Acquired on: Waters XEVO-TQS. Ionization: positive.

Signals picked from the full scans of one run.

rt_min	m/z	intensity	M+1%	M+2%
0.32	227.113	8.0e6	-	-
0.42	201.574	7.2e6	-	-
0.42	324.854	6.7e6	-	-
0.53	211.879	7.9e6	-	-
0.58	211.239	6.7e6	-	-
0.63	144.543	8.1e6	-	-
0.69	332.343	7.2e6	-	-
0.74	282.737	7.7e6	-	-
0.79	348.089	8.1e6	-	-
0.79	283.057	8.1e6	-	-
0.79	119.708	8.0e6	-	-
0.79	281.136	7.4e6	-	-
1.05	209.639	8.2e6	-	-
1.05	282.993	7.9e6	-	-
1.16	211.815	8.1e6	-	-
1.16	225.641	7.8e6	-	-
1.16	369.788	7.6e6	-	-
1.16	369.852	7.5e6	-	-
1.21	169.058	7.9e6	-	-
1.21	352.698	7.4e6	-	-
1.21	202.918	7.2e6	-	-
1.32	224.489	7.7e6	-	-
1.42	168.610	8.1e6	-	-
1.48	368.060	8.0e6	-	-
1.48	351.738	7.9e6	-	-
1.53	225.193	8.0e6	-	-
1.53	369.660	7.9e6	-	-
1.53	167.266	7.7e6	-	-
1.58	312.180	7.8e6	-	-
1.63	162.017	8.0e6	-	-
1.63	161.697	7.8e6	-	-
1.69	199.718	8.1e6	-	-
1.69	367.420	8.0e6	-	-
1.74	226.537	7.7e6	-	-
1.90	117.851	6.0e6	-	-
1.90	118.299	5.0e6	-	-
1.90	117.659	5.0e6	-	-
1.95	117.915	6.6e6	-	-
2.00	117.787	6.4e6	-	-
2.06	179.235	4.5e6	-	-
2.11	178.595	7.1e6	-	-
2.11	138.846	6.4e6	-	-
2.11	178.531	6.0e6	-	-
2.11	138.910	5.9e6	-	-
2.11	139.166	5.5e6	-	-
2.16	214.888	6.7e6	-	-
2.16	214.760	6.6e6	-	-
2.16	158.881	6.6e6	-	-
2.16	216.680	6.3e6	-	-
2.21	200.102	7.4e6	-	-
2.21	184.356	6.8e6	-	-
2.27	345.977	8.2e6	-	-
2.27	120.028	8.2e6	-	-
2.27	162.529	8.2e6	-	-
2.27	121.564	7.7e6	-	-
2.27	349.497	7.6e6	-	-
2.27	168.994	7.0e6	-	-
2.27	224.489	6.9e6	-	-
2.27	158.945	6.2e6	-	-
2.32	207.463	8.0e6	-	-
2.32	144.927	7.7e6	-	-
2.32	119.708	7.0e6	-	-
2.32	120.156	6.6e6	-	-
2.37	252.077	7.7e6	-	-
2.37	186.980	7.5e6	-	-
2.43	326.070	8.1e6	-	-
2.43	161.569	7.9e6	-	-
2.43	346.041	7.7e6	-	-
2.43	252.013	7.6e6	-	-
2.43	369.980	7.5e6	-	-
2.48	367.420	7.9e6	-	-
2.48	323.318	7.8e6	-	-
2.53	222.441	8.2e6	-	-
2.53	199.910	8.1e6	-	-
2.53	140.830	7.4e6	-	-
2.58	309.748	8.1e6	-	-
2.58	123.676	7.7e6	-	-
2.58	321.270	7.7e6	-	-
2.58	233.066	7.6e6	-	-
2.58	158.881	7.0e6	-	-
2.64	232.938	8.1e6	-	-
2.64	225.193	8.0e6	-	-
2.64	140.766	7.5e6	-	-
2.64	200.102	7.4e6	-	-
2.69	141.022	7.9e6	-	-
2.69	309.684	7.7e6	-	-
2.69	140.894	7.4e6	-	-
2.69	216.616	7.4e6	-	-
2.74	306.484	8.2e6	-	-
2.74	232.810	8.1e6	-	-
2.74	162.145	8.1e6	-	-
2.79	214.888	7.8e6	-	-
2.79	200.038	7.6e6	-	-
2.79	139.166	6.8e6	-	-
2.85	139.102	8.0e6	-	-
2.85	306.420	7.9e6	-	-
2.85	214.952	5.9e6	-	-
2.85	214.824	5.8e6	-	-
2.90	161.505	8.0e6	-	-
2.90	156.704	5.5e6	-	-
3.01	246.828	6.8e6	-	-
3.01	246.892	5.2e6	-	-
3.16	145.183	3.4e6	-	-
3.16	305.332	2.3e6	-	-
3.27	421.699	5.0e6	-	-
3.27	124.956	2.7e6	-	-
3.27	125.020	2.7e6	-	-
3.27	139.358	2.3e6	-	-
3.27	345.913	2.3e6	-	-
3.37	180.131	2.0e6	-	-
3.37	138.526	1.9e6	-	-
3.43	422.019	5.1e6	-	-
3.48	178.467	6.8e6	-	-
3.48	421.955	5.6e6	-	-
3.48	421.891	5.6e6	-	-
3.48	421.571	4.4e6	-	-
3.48	422.851	2.7e6	-	-
3.53	421.827	6.3e6	-	-
3.53	421.635	5.4e6	-	-
3.53	421.763	5.3e6	-	-
3.53	422.275	5.1e6	-	-
3.53	422.083	5.0e6	-	-
3.53	421.507	4.0e6	-	-
3.53	422.467	2.3e6	-	-
3.59	137.118	8.1e6	-	-
3.59	422.147	4.8e6	-	-
3.59	336.888	3.6e6	-	-
3.59	422.723	2.5e6	-	-
3.64	394.879	6.9e6	-	-
3.64	395.263	5.5e6	-	-
3.64	162.273	3.9e6	-	-
3.64	157.152	3.6e6	-	-
3.64	337.016	3.0e6	-	-
3.69	179.299	7.6e6	-	-
3.69	395.135	6.1e6	-	-
3.69	156.768	5.2e6	-	-
3.69	157.088	4.7e6	-	-
3.69	179.363	4.3e6	-	-
3.69	395.391	3.0e6	-	-
3.74	98.137	7.2e6	-	-
3.74	394.559	5.3e6	-	-
3.74	394.751	5.2e6	-	-
3.74	394.623	4.9e6	-	-
3.74	395.327	3.9e6	-	-
3.74	238.059	3.8e6	-	-
3.74	157.024	3.7e6	-	-
3.74	237.867	3.5e6	-	-
3.74	237.483	3.0e6	-	-
3.74	336.952	2.5e6	-	-
3.80	237.931	3.8e6	-	-
3.80	215.016	3.3e6	-	-
3.80	237.739	3.3e6	-	-
3.85	118.939	5.1e6	-	-
3.85	118.683	4.0e6	-	-
3.85	156.640	3.6e6	-	-
3.85	237.675	3.5e6	-	-
3.90	124.252	6.9e6	-	-
3.90	118.875	5.9e6	-	-
3.90	118.811	4.8e6	-	-
3.90	119.195	4.8e6	-	-
3.90	197.030	3.9e6	-	-
3.90	237.803	3.8e6	-	-
3.90	354.682	3.3e6	-	-
3.90	119.323	2.4e6	-	-
3.95	141.086	7.9e6	-	-
3.95	123.548	7.3e6	-	-
3.95	97.881	6.4e6	-	-
3.95	140.702	6.4e6	-	-
3.95	165.281	5.4e6	-	-
3.95	133.917	5.2e6	-	-
3.95	154.528	5.1e6	-	-
3.95	196.773	5.1e6	-	-
3.95	297.330	4.7e6	-	-
3.95	184.548	3.8e6	-	-
3.95	196.837	3.7e6	-	-
3.95	281.520	3.5e6	-	-
3.95	237.547	3.4e6	-	-
3.95	281.648	3.4e6	-	-
3.95	196.965	3.4e6	-	-
3.95	255.661	3.0e6	-	-
3.95	138.846	3.0e6	-	-
3.95	238.123	2.8e6	-	-
4.01	256.365	6.5e6	-	-
4.01	414.658	4.5e6	-	-
4.01	281.584	4.0e6	-	-
4.01	281.712	3.9e6	-	-
4.01	120.092	3.1e6	-	-
4.06	140.830	8.0e6	-	-
4.06	119.003	7.2e6	-	-
4.06	119.067	6.7e6	-	-
4.06	139.358	6.0e6	-	-
4.06	143.711	5.9e6	-	-
4.06	278.576	5.8e6	-	-
4.06	184.676	4.8e6	-	-
4.06	281.969	4.6e6	-	-
4.06	118.747	4.5e6	-	-
4.06	124.316	4.2e6	-	-
4.06	119.259	4.2e6	-	-
4.06	281.777	4.0e6	-	-
4.06	119.836	3.7e6	-	-
